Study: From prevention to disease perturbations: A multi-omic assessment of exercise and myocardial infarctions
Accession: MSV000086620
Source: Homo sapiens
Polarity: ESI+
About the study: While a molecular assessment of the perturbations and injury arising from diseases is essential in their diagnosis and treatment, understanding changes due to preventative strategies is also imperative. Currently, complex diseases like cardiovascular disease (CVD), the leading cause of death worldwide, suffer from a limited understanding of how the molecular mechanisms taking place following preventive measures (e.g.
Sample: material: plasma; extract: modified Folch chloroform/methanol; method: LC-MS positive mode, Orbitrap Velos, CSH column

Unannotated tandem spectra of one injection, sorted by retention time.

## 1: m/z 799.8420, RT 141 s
# m/z	Intensität
300.9597	8
385.9747	11
412.9629	32
413.9700	401
431.9773	14
502.0042	18
504.0239	11
505.0321	24
514.8558	30
540.8749	55
555.9028	9
558.8850	17
600.9131	10
601.9271	19
627.9044	35
641.9236	9
649.9501	31
655.9295	12
671.9301	194
753.8365	55
799.8422	999

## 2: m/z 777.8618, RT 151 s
# m/z	Intensität
524.1409	29
558.8724	486
631.9561	30
685.9649	35
686.8638	198
704.7922	266
759.8611	999
760.5057	32

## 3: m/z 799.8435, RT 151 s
# m/z	Intensität
99.0711	41
128.9541	81
137.1381	42
165.0666	47
172.8229	47
249.2353	42
251.7458	48
302.0183	46
323.7727	52
358.0223	44
412.9681	62
413.9698	480
418.9131	53
440.7916	49
540.8745	92
576.4200	58
671.9255	117
686.6426	45
753.8234	57
799.8413	999

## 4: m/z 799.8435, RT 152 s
# m/z	Intensität
253.0411	132
471.1255	158
472.1339	132
497.2116	156
607.5887	193
641.7261	147
649.0423	132
672.0184	843
712.3981	212
717.2300	160
718.1826	205
720.0658	445
739.7922	458
747.7205	131
755.2554	999
762.4556	901
767.4745	181
768.4060	209
770.2391	478
777.6653	146
781.1570	131
782.6324	382

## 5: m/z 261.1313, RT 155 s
# m/z	Intensität
85.0780	121
110.1092	63
135.1362	83
147.0745	75
165.0493	46
179.0562	863
183.0655	173
185.0427	56
200.1451	95
201.1781	233
203.1934	90
215.1529	126
216.2097	208
218.1387	94
219.2271	109
226.2072	65
228.1550	135
229.1228	479
232.0301	80
233.1599	139
242.2404	229
243.2063	999

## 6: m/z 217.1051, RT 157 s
# m/z	Intensität
111.1074	62
127.0787	38
129.1059	174
130.0789	124
144.9905	28
146.9691	49
152.1094	85
155.0897	852
157.0734	132
158.1359	105
173.1000	999
175.2156	61
182.1587	29
185.2195	109
197.9319	23
199.1149	951
200.2152	510

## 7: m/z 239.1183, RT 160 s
# m/z	Intensität
89.0514	307
123.0376	22
133.0999	999
151.1083	133
177.1907	411
181.1156	21
194.1481	111
195.0992	147
207.1676	69
221.0789	181
222.0968	49

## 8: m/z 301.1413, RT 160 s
# m/z	Intensität
245.0782	16
255.1128	23
269.1360	10
301.1431	999

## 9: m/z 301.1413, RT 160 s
# m/z	Intensität
219.0687	87
227.1475	42
229.1073	50
240.2142	103
241.2070	274
242.1821	71
243.1180	37
245.1161	165
255.2095	187
257.1270	239
268.0153	40
269.0480	281
282.0628	131
283.1017	999
284.1314	459

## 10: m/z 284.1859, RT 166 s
# m/z	Intensität
114.0817	29
116.1224	256
129.0537	22
133.1162	40
136.1295	45
165.1812	33
166.1905	30
192.2234	39
199.1651	50
207.2151	25
210.1958	45
213.1978	41
223.0801	51
239.1668	37
240.2814	31
242.1547	70
248.2331	683
249.2602	110
252.2102	139
256.1542	35
266.2312	999
267.2224	334

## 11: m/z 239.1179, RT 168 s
# m/z	Intensität
119.1077	59
133.1382	362
192.2316	38
194.1706	999
195.0165	525
195.9679	77
203.2418	38
207.1593	44
220.1159	146
221.0936	572

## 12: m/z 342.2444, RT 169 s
# m/z	Intensität
128.9530	22
196.1083	24
239.1180	226
240.1213	999
241.1243	966
342.2469	110

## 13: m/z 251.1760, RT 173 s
# m/z	Intensität
58.9599	404
86.1192	482
101.0820	74
117.0312	999
128.9427	41
130.0559	839
135.0277	125
175.1184	723
191.1431	43
193.0901	221
209.1983	23
215.1844	27
219.1915	24
223.1053	32
233.1215	436

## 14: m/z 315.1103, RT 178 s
# m/z	Intensität
85.0876	135
135.1742	40
153.1201	75
171.1537	51
182.0548	32
187.2350	132
194.9794	28
225.1951	54
240.2503	31
242.2114	33
243.1906	418
255.1539	999
256.2267	160
257.2658	112
279.1054	36
283.1393	525
285.1108	30
287.2370	196
296.1909	124
297.1532	718
298.1559	154
300.0436	30

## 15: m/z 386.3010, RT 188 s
# m/z	Intensität
108.0471	148
128.9537	570
162.8327	157
164.9209	290
183.2077	144
199.2514	190
237.1966	436
279.2591	175
303.0262	178
306.8523	982
328.8315	345
348.2157	359
348.6976	196
350.2295	999

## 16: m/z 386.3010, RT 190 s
# m/z	Intensität
207.0932	209
232.9849	76
255.3088	101
271.0154	67
286.0363	64
301.0360	109
301.9009	82
304.9806	149
323.1480	189
326.1428	57
328.2855	198
341.3112	110
342.2234	116
342.8875	61
343.7909	58
344.8199	71
348.2436	114
350.2731	535
354.2200	153
367.4171	120
368.2278	999
369.2417	398

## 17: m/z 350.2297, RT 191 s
# m/z	Intensität
144.1603	20
171.0641	381
194.1300	80
206.2132	48
218.1733	298
220.1572	47
224.1307	72
232.2514	18
236.2194	15
250.2085	51
265.0391	45
268.9687	16
291.1968	57
292.1857	30
293.1149	17
306.9951	15
315.0931	21
318.2083	14
331.3567	63
332.2332	172
333.2448	81
350.2276	999

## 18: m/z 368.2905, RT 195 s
# m/z	Intensität
128.9530	84
164.9298	134
165.1127	57
194.1150	999
210.9938	44
219.1474	50
224.1255	466
254.0167	49
259.7733	43
260.8800	110
266.8783	69
286.8579	45
332.2173	118
346.8125	52
350.2289	177

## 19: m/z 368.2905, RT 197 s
# m/z	Intensität
179.1241	50
194.1187	977
210.1041	144
224.2143	672
238.2634	273
250.1572	66
255.2030	58
268.1057	455
281.0261	56
286.2070	62
287.0741	65
292.2862	287
307.9546	80
309.1777	70
310.2270	304
311.0869	79
322.2420	97
324.0062	90
331.8862	138
333.1803	109
350.1539	434
351.2725	999

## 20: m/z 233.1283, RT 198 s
# m/z	Intensität
58.0087	593
125.1523	30
133.0023	59
135.1181	46
144.1317	199
148.0479	999
162.1412	161
173.1573	205
175.2174	50
179.1049	27
189.2333	252
205.1374	467
215.1235	202

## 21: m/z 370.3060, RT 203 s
# m/z	Intensität
148.1242	92
149.1457	111
161.1900	219
175.2192	203
191.2433	104
201.1630	151
203.2119	129
215.1531	197
233.2319	184
234.2720	148
243.2949	207
259.2977	257
260.2238	130
273.3348	86
285.1596	130
288.1516	159
294.3095	133
312.2462	302
334.3445	999
352.1777	427
353.3021	231
361.3453	86

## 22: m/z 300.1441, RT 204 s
# m/z	Intensität
106.0949	104
113.0915	46
123.0779	136
170.0881	57
200.0710	45
209.2554	88
214.0995	61
227.2487	60
229.0330	55
240.1847	481
241.0772	113
242.1076	153
254.0431	57
257.1796	85
258.7280	125
264.0909	67
265.2149	122
272.7061	219
281.3078	118
282.2275	651
283.0670	999
283.7676	117

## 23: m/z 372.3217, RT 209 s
# m/z	Intensität
128.9532	412
164.9207	112
164.9667	83
173.9695	85
186.0579	258
213.8620	102
251.1263	110
334.2346	999
336.2505	155

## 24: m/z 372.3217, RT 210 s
# m/z	Intensität
186.1387	122
214.2245	81
259.2450	81
286.8701	468
288.0473	74
296.1256	704
309.3170	105
312.1132	223
313.2143	93
315.3413	123
317.2003	60
327.2307	105
328.0860	73
329.9889	106
334.3297	842
336.2174	158
337.3223	63
340.2431	83
354.4002	999
355.1980	731
356.2434	227
362.9723	85

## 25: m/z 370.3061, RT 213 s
# m/z	Intensität
147.1064	80
161.1817	43
162.1984	67
203.2338	67
215.2360	41
219.2463	42
229.2004	51
234.2826	44
243.1478	110
244.1896	86
257.1396	108
260.1974	53
274.2686	47
285.1776	57
287.3056	93
288.2915	56
294.1576	71
306.9546	53
312.3389	77
334.2334	999
352.2421	204
353.1076	139

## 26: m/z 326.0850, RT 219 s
# m/z	Intensität
159.1837	39
168.0605	134
170.1353	60
178.1385	39
193.2133	54
194.2161	70
206.1607	57
210.1840	57
211.1819	84
241.0314	80
253.2816	64
266.0897	64
267.1838	44
279.2194	39
280.3414	62
281.2579	84
289.7561	119
291.2644	177
293.1960	57
307.2173	569
308.2672	999
309.2309	235

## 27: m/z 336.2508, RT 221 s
# m/z	Intensität
206.0513	71
222.1787	90
224.1862	131
225.0442	46
250.9697	80
276.0874	63
292.1921	60
295.0717	115
300.1039	104
317.3077	128
318.1873	999
319.2692	245

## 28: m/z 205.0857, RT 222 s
# m/z	Intensität
158.9789	143
162.1166	102
164.9206	444
178.9596	148
187.1089	120
205.0880	999

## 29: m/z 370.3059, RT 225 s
# m/z	Intensität
135.1413	151
147.0288	127
149.1531	76
175.1947	116
189.1675	75
203.2179	76
215.1534	150
234.1841	80
243.2104	169
244.2366	88
257.1272	171
259.2467	202
260.2693	80
285.1125	168
287.3398	194
288.3091	93
309.9724	79
312.1804	171
313.1962	94
334.2205	999
352.1274	207
353.2493	149

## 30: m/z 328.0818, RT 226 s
# m/z	Intensität
133.0602	89
158.1924	112
243.1520	85
251.1187	406
251.9586	261
253.0988	333
255.2473	861
256.3027	214
264.8746	76
269.2720	90
271.1758	96
272.1261	132
273.1160	139
283.3278	177
292.1957	451
293.1708	166
294.2703	81
296.3662	106
309.1993	639
310.1960	999
311.2736	480
318.8922	122

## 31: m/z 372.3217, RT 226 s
# m/z	Intensität
95.0126	99
128.9533	283
159.1195	99
186.0576	276
186.9056	109
187.1514	139
199.9823	119
272.0406	92
318.2308	102
325.3712	103
334.2354	999
354.0867	107
372.3184	196

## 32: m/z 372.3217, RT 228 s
# m/z	Intensität
145.0653	73
182.2328	87
216.1741	97
228.1394	96
260.1347	77
282.2577	114
287.0350	160
312.9983	143
314.1570	116
316.2890	91
318.1400	75
327.2088	234
329.2248	100
334.2936	999
335.3392	142
336.2574	272
344.2883	89
353.3527	92
354.2390	811
355.2485	208
356.1352	97
364.2068	102

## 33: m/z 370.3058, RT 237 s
# m/z	Intensität
133.1789	66
135.0506	119
147.0847	93
161.1600	117
188.9492	139
191.1921	97
202.2150	66
219.2248	59
234.2247	70
242.2391	63
243.2776	235
257.2827	154
274.3099	165
285.0143	91
288.2910	117
310.7439	89
311.7561	88
313.3803	58
332.1987	105
334.2871	999
352.1118	154
353.2387	122

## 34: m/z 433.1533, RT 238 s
# m/z	Intensität
147.1285	21
159.1067	26
215.0963	129
223.0527	98
245.0031	136
271.1653	67
278.9953	316
320.9830	414
322.8860	48
335.1581	357
373.0714	30
375.0377	42
377.0361	999
377.7089	26
388.1719	22
396.2677	47
397.2625	105
414.3207	61
415.2516	181
416.2762	172
433.1579	328

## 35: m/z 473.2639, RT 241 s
# m/z	Intensität
199.0475	96
287.1853	45
343.2444	64
352.3008	61
353.2998	141
356.9983	121
375.1156	61
388.3407	65
391.0252	155
409.3673	109
410.2694	46
411.4869	57
413.6737	84
414.9721	265
429.0535	144
435.4152	48
437.2511	789
438.2819	150
445.3938	74
454.3096	53
455.2673	999
456.3320	315

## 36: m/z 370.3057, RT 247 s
# m/z	Intensität
135.0671	283
147.1197	195
149.1402	249
161.1586	218
215.1564	183
219.1076	246
220.2045	152
229.2200	153
233.1917	260
234.2729	182
243.1690	372
244.2051	201
259.3177	238
273.1751	219
274.2782	146
285.1932	178
288.2807	214
294.2658	164
310.3545	185
312.9400	144
334.2245	999
352.4274	176

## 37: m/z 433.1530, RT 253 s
# m/z	Intensität
147.0382	21
159.0984	36
187.0764	27
215.1122	104
223.1293	101
245.0337	128
271.1327	76
279.0607	317
320.9985	382
322.8835	40
335.1333	341
372.8452	34
377.0530	999
379.3847	28
387.2353	41
388.1588	61
396.3260	93
397.2891	143
414.2920	83
415.2776	200
416.3064	83

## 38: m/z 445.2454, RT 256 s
# m/z	Intensität
93.9755	136
128.9535	259
164.9222	155
225.1631	150
243.0992	158
256.0499	154
300.1452	290
341.0180	382
343.1304	276
359.0246	236
427.3192	199
442.1764	146
445.2469	999

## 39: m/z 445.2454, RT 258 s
# m/z	Intensität
293.0171	49
314.8565	68
320.9764	44
333.1495	159
341.0040	116
343.2056	95
347.0710	46
353.3232	52
355.3795	48
360.8676	63
362.9653	198
371.3528	44
384.9537	157
386.8170	296
399.3309	58
401.0212	85
408.6984	67
409.3295	204
417.4355	52
427.3093	600
429.1131	999
436.6699	68

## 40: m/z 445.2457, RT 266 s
# m/z	Intensität
322.9419	51
326.9890	50
333.1422	100
341.2178	53
342.7573	41
347.1220	74
360.0853	127
362.9578	98
371.3871	81
385.0753	116
386.9734	205
389.1362	61
391.3354	43
399.3514	86
400.3183	52
409.3728	146
417.3173	46
427.1834	786
428.1975	113
429.0872	999
429.8670	53
436.6640	81

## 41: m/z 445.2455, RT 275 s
# m/z	Intensität
235.1089	109
307.1962	147
314.0101	150
331.2899	75
332.1089	186
341.2818	68
343.4196	139
360.1023	75
362.8606	231
383.9341	99
385.1866	410
387.1347	294
388.9948	201
399.3267	225
401.0098	87
409.2360	180
413.3313	80
426.1678	160
427.1846	716
429.0031	999
436.0717	274
436.9713	81

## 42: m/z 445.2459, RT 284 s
# m/z	Intensität
128.9536	394
273.7411	131
280.7946	147
300.1427	261
341.0196	359
346.9282	161
358.1008	130
359.0298	160
360.2476	251
389.1358	702
399.7173	123
427.2893	226
445.2453	999

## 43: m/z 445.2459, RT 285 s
# m/z	Intensität
308.9138	63
313.2900	42
326.9570	68
333.1711	149
343.1052	74
355.1472	38
357.2613	89
360.1441	141
363.0796	120
369.4118	39
385.0376	99
385.8920	46
387.1873	174
389.2299	391
399.4010	93
401.0576	113
403.2751	86
409.3431	113
413.7678	39
427.3107	962
428.3735	81
429.1116	999

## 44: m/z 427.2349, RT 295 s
# m/z	Intensität
111.0878	32
129.1287	122
159.1099	35
185.0979	555
203.1140	87
269.1321	459
286.1229	30
287.2140	81
296.2730	32
297.2563	209
315.1850	999
337.1391	33
338.2853	41
342.3205	37
345.2210	61
367.0223	72
369.3137	37
381.2662	39
386.2379	58
391.2019	76
409.3058	400
410.2692	430

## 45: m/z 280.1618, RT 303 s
# m/z	Intensität
123.1035	30
137.1365	27
142.1544	29
149.1037	42
150.1332	36
156.1263	31
163.1692	27
164.1585	35
165.1473	38
170.1787	34
177.1742	32
178.1623	43
179.1901	30
198.1987	29
205.0851	50
206.0771	143
223.1963	34
244.1792	329
245.2243	408
261.2765	61
262.2251	840
263.2277	999

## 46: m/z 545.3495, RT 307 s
# m/z	Intensität
249.9931	421
371.2702	97
425.2725	96
432.1432	103
433.1870	155
449.0576	89
461.2483	125
463.0794	92
469.3799	94
481.2035	107
485.1631	430
486.3704	260
487.2677	218
489.2047	99
501.1173	180
509.2744	118
513.5193	121
526.4420	138
527.4503	768
528.3148	233
536.1411	371
545.3436	999

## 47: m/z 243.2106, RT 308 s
# m/z	Intensität
95.1097	59
105.0740	34
117.1598	30
119.0371	68
121.0894	125
123.0817	73
131.0239	320
133.0866	133
135.1607	135
145.0361	392
147.0662	287
149.1585	68
159.0593	526
161.1213	450
163.1876	51
173.1416	999
175.1194	170
177.1722	30
201.0963	396
225.0891	63

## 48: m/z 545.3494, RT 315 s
# m/z	Intensität
249.8282	886
266.2444	126
292.1056	83
298.2717	119
318.2244	252
359.1703	82
425.1594	160
447.1181	95
460.3066	200
463.2676	119
485.0928	373
486.8547	287
488.2001	110
501.1996	116
502.7812	109
508.3579	126
509.3517	341
510.4102	214
526.2902	326
527.2023	999
528.2659	456
536.1392	208

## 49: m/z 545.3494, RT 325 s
# m/z	Intensität
197.1919	182
249.8835	139
314.1608	213
317.1317	161
345.2005	157
371.1654	151
387.1555	134
422.4284	139
425.3757	241
433.2832	520
460.4905	304
463.0428	233
485.2708	573
487.3504	398
488.1822	138
489.1422	257
501.3765	159
509.4189	136
526.3936	410
527.3168	999
528.3393	225
536.5941	142

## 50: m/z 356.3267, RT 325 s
# m/z	Intensität
167.1676	80
171.9686	140
210.9138	78
238.2099	137
239.1715	102
244.8508	123
253.1279	76
254.9981	206
264.9142	137
272.3019	81
283.1578	94
296.2905	467
297.2258	280
298.0743	106
300.0573	294
312.9319	175
314.1893	156
318.2729	999
320.2254	220
324.2183	247
338.2366	931
339.2428	678

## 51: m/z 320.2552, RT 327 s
# m/z	Intensität
263.0547	999
264.0668	327
301.2358	37
302.3475	60

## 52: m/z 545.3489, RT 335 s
# m/z	Intensität
184.0915	891
185.2270	418
186.1240	445
210.9498	245
231.0628	267
279.2668	232
298.3298	304
341.8201	241
357.3027	351
384.3324	401
433.1820	683
445.1561	450
461.3637	401
463.1139	427
481.0047	279
485.2213	999
487.3835	293
509.2164	263
526.3862	999
527.3109	725
528.0670	470
535.1849	315

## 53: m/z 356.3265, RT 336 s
# m/z	Intensität
136.1493	100
180.9584	123
208.1672	94
255.1963	122
256.2097	100
281.2692	169
286.2591	99
294.0660	86
296.3140	415
298.1980	310
299.1138	170
310.2004	156
311.3471	100
312.9760	301
315.1796	239
318.3661	737
320.3651	149
321.0764	167
338.3035	999
339.1409	591
348.0860	102
356.3228	427

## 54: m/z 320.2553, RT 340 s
# m/z	Intensität
263.0276	726
264.0060	254
320.2509	999

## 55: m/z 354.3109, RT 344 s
# m/z	Intensität
103.0796	251
154.1081	84
165.1191	85
171.1998	244
172.0535	67
175.2137	242
211.1960	86
238.9667	73
253.0704	100
267.1299	182
279.3130	121
280.3400	150
281.1967	102
282.2794	94
294.1632	94
295.2207	120
296.3006	169
297.2381	78
318.2035	999
335.2486	102
336.2898	429
337.2270	397

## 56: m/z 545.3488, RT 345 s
# m/z	Intensität
124.9513	45
184.1575	370
185.0910	309
186.1420	255
227.2278	41
228.9822	27
249.0589	87
266.1711	128
320.1770	62
323.1856	41
387.4380	31
442.9520	64
459.9313	27
465.5210	45
485.1833	122
489.2471	58
490.0985	40
491.2806	63
525.3468	118
526.2872	999
527.5205	629
529.1603	122

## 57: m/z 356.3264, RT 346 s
# m/z	Intensität
128.1071	149
162.9391	102
213.1762	122
239.0862	97
241.2119	107
244.1848	122
268.1798	97
269.0447	174
272.0621	128
281.0939	435
282.1137	134
283.0869	119
285.3131	169
286.1340	100
296.2312	999
297.3379	142
298.3113	181
311.0387	290
315.9837	118
318.2151	290
338.1673	848
339.1547	364

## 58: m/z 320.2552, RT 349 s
# m/z	Intensität
263.0043	999
263.9832	402

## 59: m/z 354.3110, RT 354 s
# m/z	Intensität
103.1391	547
172.2235	134
175.0728	210
224.8691	141
231.1934	65
243.3011	79
253.1753	179
267.0088	338
270.1848	249
279.1750	157
280.3388	210
281.2078	131
284.1174	74
285.0204	78
295.1112	130
296.2897	527
297.2404	198
310.2191	92
318.3245	999
335.3926	183
336.3221	523
337.2909	893

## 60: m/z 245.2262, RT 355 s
# m/z	Intensität
81.1011	80
95.1260	92
105.0820	63
107.1014	77
109.1211	136
119.0902	193
121.0938	350
123.1116	138
133.0987	559
135.1051	310
137.1183	107
147.1259	650
149.1273	452
151.1225	84
161.1448	999
163.1517	591
165.1539	38
175.1367	951
177.1575	104
189.1470	637
203.1534	300
217.1923	298
